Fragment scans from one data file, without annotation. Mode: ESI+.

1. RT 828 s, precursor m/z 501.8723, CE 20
m/z | int
175.071 | 179
203.066 | 165
445.251 | 312
463.530 | 588
463.864 | 376
465.661 | 146
495.869 | 316
496.201 | 272
496.534 | 147
501.872 | 10000

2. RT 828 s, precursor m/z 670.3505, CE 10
m/z | int
150.058 | 180
279.101 | 108
620.666 | 121
621.001 | 111
664.347 | 130
664.677 | 380
665.010 | 314
665.344 | 178
665.676 | 88
670.350 | 10000

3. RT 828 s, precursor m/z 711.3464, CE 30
m/z | int
55.054 | 454
70.065 | 10000
71.069 | 443
72.081 | 6562
169.133 | 594
173.128 | 413
197.128 | 470
274.092 | 640
509.267 | 610
509.601 | 493

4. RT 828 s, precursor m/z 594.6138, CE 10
m/z | int
594.614 | 10000
594.948 | 8696

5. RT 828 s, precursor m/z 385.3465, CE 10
m/z | int
367.336 | 945
385.346 | 10000

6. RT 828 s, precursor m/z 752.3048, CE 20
m/z | int
175.119 | 104
472.219 | 99
558.243 | 56
599.125 | 191
694.790 | 360
695.292 | 218
743.299 | 856
743.799 | 738
744.298 | 281
752.304 | 10000

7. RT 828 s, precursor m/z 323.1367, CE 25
m/z | int
62.982 | 2047
124.112 | 1227
146.094 | 7554
156.042 | 10000
157.046 | 431
178.084 | 412
193.075 | 340
219.091 | 1247
277.096 | 322
323.138 | 2571

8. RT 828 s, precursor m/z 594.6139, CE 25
m/z | int
84.080 | 1455
86.096 | 4941
102.055 | 3477
104.053 | 1448
106.050 | 1499
129.102 | 10000
226.118 | 2218
234.145 | 1370
244.129 | 1849
594.614 | 2412

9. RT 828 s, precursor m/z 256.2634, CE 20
m/z | int
88.076 | 183
89.060 | 159
102.091 | 101
133.086 | 163
186.923 | 136
204.933 | 166
214.917 | 473
232.928 | 532
239.149 | 122
256.263 | 10000

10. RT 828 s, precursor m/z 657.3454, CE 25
m/z | int
70.065 | 1661
141.102 | 1615
169.097 | 10000
243.134 | 3044
247.129 | 1768
282.181 | 7021
358.161 | 2178
411.224 | 5679
526.251 | 4153
657.345 | 6304

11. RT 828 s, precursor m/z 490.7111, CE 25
m/z | int
86.096 | 624
110.071 | 1224
411.166 | 468
425.164 | 599
434.169 | 4670
434.670 | 1869
475.706 | 737
481.706 | 1189
482.207 | 572
490.711 | 10000

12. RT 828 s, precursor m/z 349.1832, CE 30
m/z | int
85.028 | 90
130.065 | 114
256.099 | 135
257.107 | 275
273.102 | 222
275.118 | 148
285.102 | 213
303.113 | 323
331.108 | 118
349.183 | 10000

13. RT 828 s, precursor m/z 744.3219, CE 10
m/z | int
744.321 | 10000

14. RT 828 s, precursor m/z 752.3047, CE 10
m/z | int
752.304 | 10000

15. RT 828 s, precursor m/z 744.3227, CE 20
m/z | int
175.119 | 131
445.252 | 142
583.159 | 75
686.809 | 188
687.311 | 107
727.302 | 64
735.313 | 69
735.811 | 95
736.307 | 192
744.322 | 10000

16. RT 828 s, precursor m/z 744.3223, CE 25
m/z | int
175.119 | 513
411.112 | 147
445.251 | 397
583.160 | 336
686.808 | 848
687.309 | 473
735.315 | 209
735.811 | 226
736.309 | 180
744.322 | 10000

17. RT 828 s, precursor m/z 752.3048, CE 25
m/z | int
175.119 | 680
472.219 | 844
558.243 | 521
694.791 | 1537
695.292 | 927
734.792 | 551
743.299 | 2915
743.799 | 2371
744.299 | 931
752.304 | 10000

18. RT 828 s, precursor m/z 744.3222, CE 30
m/z | int
72.081 | 421
175.119 | 2290
411.112 | 450
445.252 | 1154
583.160 | 1010
686.808 | 2798
687.310 | 1616
687.811 | 505
735.813 | 502
744.322 | 10000

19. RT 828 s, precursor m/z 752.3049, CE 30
m/z | int
175.119 | 7764
445.252 | 3269
472.219 | 9180
472.720 | 3706
558.243 | 3320
694.791 | 6084
695.292 | 3669
743.299 | 7217
743.799 | 6113
752.305 | 10000

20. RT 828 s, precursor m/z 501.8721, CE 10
m/z | int
501.197 | 117
501.703 | 158
501.872 | 10000
502.206 | 7344

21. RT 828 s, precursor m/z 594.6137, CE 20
m/z | int
86.096 | 1968
102.055 | 977
106.050 | 1051
129.102 | 3188
226.118 | 668
234.145 | 787
244.129 | 748
588.610 | 853
588.943 | 822
594.614 | 10000

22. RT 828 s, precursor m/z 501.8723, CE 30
m/z | int
86.096 | 4907
88.039 | 3896
175.071 | 6470
175.119 | 4377
300.066 | 2610
416.145 | 3352
445.252 | 10000
463.530 | 4595
463.863 | 2854
501.872 | 4287

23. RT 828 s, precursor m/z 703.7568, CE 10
m/z | int
204.084 | 1919
274.090 | 9126
275.094 | 1011
292.101 | 10000
293.104 | 1181
454.154 | 1482
613.126 | 906
613.327 | 1647
613.527 | 1487
657.234 | 1530

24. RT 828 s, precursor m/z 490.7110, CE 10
m/z | int
490.287 | 83
490.711 | 10000

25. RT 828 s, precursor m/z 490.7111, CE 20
m/z | int
86.096 | 115
110.071 | 188
411.166 | 95
425.164 | 117
434.169 | 1146
434.670 | 443
475.706 | 177
481.706 | 396
482.207 | 181
490.711 | 10000

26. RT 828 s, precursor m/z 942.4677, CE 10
m/z | int
811.371 | 72
942.467 | 10000

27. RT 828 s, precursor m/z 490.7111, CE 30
m/z | int
86.096 | 2979
110.071 | 6460
378.128 | 1426
419.164 | 2091
425.164 | 2341
434.169 | 10000
434.670 | 4014
475.706 | 1497
481.706 | 1848
490.711 | 6279

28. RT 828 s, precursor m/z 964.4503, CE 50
m/z | int
132.053 | 6938
256.090 | 2681
268.090 | 2357
286.101 | 6362
318.133 | 3745
329.101 | 1974
399.185 | 2595
447.175 | 10000
475.170 | 2372
534.207 | 2988

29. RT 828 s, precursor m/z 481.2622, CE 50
m/z | int
70.063 | 892
80.946 | 444
84.079 | 269
90.974 | 296
318.828 | 410
319.837 | 348
335.832 | 497
353.842 | 247
398.839 | 227
481.262 | 10000

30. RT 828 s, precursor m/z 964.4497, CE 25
m/z | int
197.018 | 216
257.039 | 961
475.170 | 520
512.269 | 1741
805.360 | 255
833.353 | 244
851.365 | 1516
852.370 | 255
946.437 | 291
964.449 | 10000

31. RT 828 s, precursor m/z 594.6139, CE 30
m/z | int
70.065 | 1499
84.081 | 2639
86.096 | 4338
102.055 | 2847
104.053 | 1642
129.102 | 10000
213.087 | 1477
226.118 | 2377
240.134 | 941
244.129 | 1469

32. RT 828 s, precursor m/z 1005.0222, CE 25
m/z | int
129.103 | 2168
239.151 | 4531
240.135 | 3184
370.245 | 4717
397.208 | 2266
490.276 | 2029
507.304 | 1929
675.302 | 10000
676.304 | 3132
762.334 | 2600

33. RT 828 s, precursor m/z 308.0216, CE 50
m/z | int
56.965 | 2754
150.984 | 2544
178.979 | 2927
180.995 | 6914
181.966 | 1951
195.982 | 4126
198.969 | 10000
199.977 | 3984
213.992 | 4221
216.979 | 2197

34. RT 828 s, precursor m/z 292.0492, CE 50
m/z | int
56.965 | 9927
84.960 | 1251
165.994 | 1547
181.017 | 890
184.004 | 10000
197.012 | 717
199.028 | 1226
202.015 | 4297
207.020 | 681
213.043 | 1003

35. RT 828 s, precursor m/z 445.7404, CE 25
m/z | int
60.043 | 1077
72.079 | 765
86.095 | 10000
106.049 | 5049
219.133 | 2318
235.107 | 614
322.679 | 1442
379.221 | 1149
393.218 | 886
419.203 | 931

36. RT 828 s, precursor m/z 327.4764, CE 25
m/z | int
86.096 | 10000
87.100 | 489
89.059 | 2534
110.071 | 2825
133.086 | 1969
250.117 | 826
265.122 | 424
296.151 | 424
306.120 | 1405
324.146 | 797

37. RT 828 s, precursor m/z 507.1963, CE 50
m/z | int
70.065 | 3430
72.081 | 6636
84.044 | 4268
86.096 | 10000
102.055 | 3599
120.081 | 7246
129.102 | 2610
130.050 | 2590
158.092 | 2546
175.119 | 3772

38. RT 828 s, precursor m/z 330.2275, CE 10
m/z | int
253.143 | 91
265.903 | 118
271.154 | 70
290.033 | 98
330.227 | 10000

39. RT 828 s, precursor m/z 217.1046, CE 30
m/z | int
56.965 | 569
114.972 | 2378
149.012 | 925
150.984 | 618
167.023 | 573
170.995 | 478
194.982 | 620
198.113 | 534
200.128 | 658
217.105 | 10000

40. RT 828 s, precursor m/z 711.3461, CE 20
m/z | int
70.065 | 7998
72.081 | 10000
274.092 | 2415
292.103 | 1099
509.267 | 6772
509.602 | 5962
509.935 | 2488
510.269 | 1027
542.289 | 553
693.393 | 801

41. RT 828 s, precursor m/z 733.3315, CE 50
m/z | int
70.065 | 3374
72.081 | 5020
84.044 | 2524
86.096 | 2920
88.039 | 2742
102.055 | 3621
120.081 | 10000
175.119 | 3477
185.055 | 7217
187.071 | 3455

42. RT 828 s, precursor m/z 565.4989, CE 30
m/z | int
84.081 | 779
86.097 | 10000
110.072 | 2585
129.103 | 3396
132.102 | 730
157.134 | 1083
215.139 | 2605
233.150 | 705
243.134 | 1490
314.171 | 605

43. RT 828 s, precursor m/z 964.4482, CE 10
m/z | int
964.448 | 10000

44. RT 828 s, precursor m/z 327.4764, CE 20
m/z | int
86.096 | 10000
87.100 | 489
89.060 | 2157
110.071 | 1685
133.086 | 2435
177.112 | 730
250.117 | 813
265.122 | 1124
306.120 | 1002
324.146 | 778

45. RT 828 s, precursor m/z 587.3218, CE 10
m/z | int
86.096 | 135
132.102 | 470
228.170 | 202
243.134 | 138
261.145 | 369
390.187 | 340
521.775 | 351
522.274 | 134
584.341 | 141
587.322 | 10000

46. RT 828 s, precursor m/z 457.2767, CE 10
m/z | int
80.946 | 77
415.236 | 114
415.805 | 333
428.892 | 117
433.816 | 191
433.879 | 93
433.913 | 139
434.865 | 130
441.321 | 303
457.276 | 10000

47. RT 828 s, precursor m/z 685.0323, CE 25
m/z | int
86.097 | 10000
102.055 | 2261
129.102 | 5659
132.102 | 5405
145.097 | 2026
173.092 | 2690
247.129 | 8506
439.193 | 1653
641.336 | 1776
685.033 | 2622

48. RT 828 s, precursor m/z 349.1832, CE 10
m/z | int
325.871 | 141
349.183 | 10000

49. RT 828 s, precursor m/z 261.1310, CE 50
m/z | int
56.965 | 4492
84.960 | 10000
93.057 | 4487
102.970 | 1279
106.065 | 1351
111.892 | 2952
129.902 | 4346
147.913 | 2771
165.923 | 2205
261.131 | 1350

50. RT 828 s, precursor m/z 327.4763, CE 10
m/z | int
86.096 | 10000
89.059 | 2692
133.086 | 5283
177.112 | 2431
265.122 | 2824
283.175 | 1598

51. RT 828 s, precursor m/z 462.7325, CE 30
m/z | int
60.044 | 224
86.096 | 10000
87.099 | 412
110.071 | 1334
132.101 | 399
296.150 | 615
324.145 | 1427
325.149 | 218
383.188 | 520
435.177 | 280

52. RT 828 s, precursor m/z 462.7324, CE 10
m/z | int
86.096 | 10000
87.099 | 440
132.101 | 703
383.188 | 312
397.185 | 3989
397.686 | 1479
406.190 | 2407
406.691 | 898
453.727 | 408
462.732 | 7402

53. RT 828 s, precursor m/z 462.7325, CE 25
m/z | int
86.096 | 10000
87.099 | 414
110.071 | 551
132.101 | 488
324.145 | 681
383.187 | 1103
383.689 | 381

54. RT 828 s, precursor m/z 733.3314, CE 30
m/z | int
175.071 | 3513
175.119 | 2961
185.056 | 3862
187.071 | 7788
203.066 | 2751
242.077 | 8750
260.088 | 2891
445.252 | 8374
574.294 | 5254
645.331 | 10000

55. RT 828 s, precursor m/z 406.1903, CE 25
m/z | int
60.044 | 703
86.096 | 10000
87.100 | 441
110.071 | 995
296.151 | 746
324.145 | 1787
325.149 | 277

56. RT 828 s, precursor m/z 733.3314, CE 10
m/z | int
175.119 | 95
389.130 | 64
445.251 | 128
574.294 | 74
645.331 | 74
733.331 | 10000

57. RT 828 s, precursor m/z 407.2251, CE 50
m/z | int
56.964 | 50
70.065 | 69
110.071 | 116
120.080 | 53
407.225 | 10000

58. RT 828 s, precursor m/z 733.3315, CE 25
m/z | int
175.119 | 2194
187.071 | 5425
203.066 | 2469
242.077 | 5635
260.088 | 2668
389.130 | 3965
445.252 | 7681
574.294 | 5737
645.331 | 10000
646.334 | 2595

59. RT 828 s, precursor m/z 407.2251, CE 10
m/z | int
407.225 | 10000

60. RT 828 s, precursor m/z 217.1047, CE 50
m/z | int
55.935 | 10000
56.965 | 4543
70.065 | 1722
72.937 | 1271
84.081 | 1274
84.960 | 1440
90.948 | 2452
104.987 | 1698
108.958 | 1289
114.971 | 5732

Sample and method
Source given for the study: Homo sapiens
Study: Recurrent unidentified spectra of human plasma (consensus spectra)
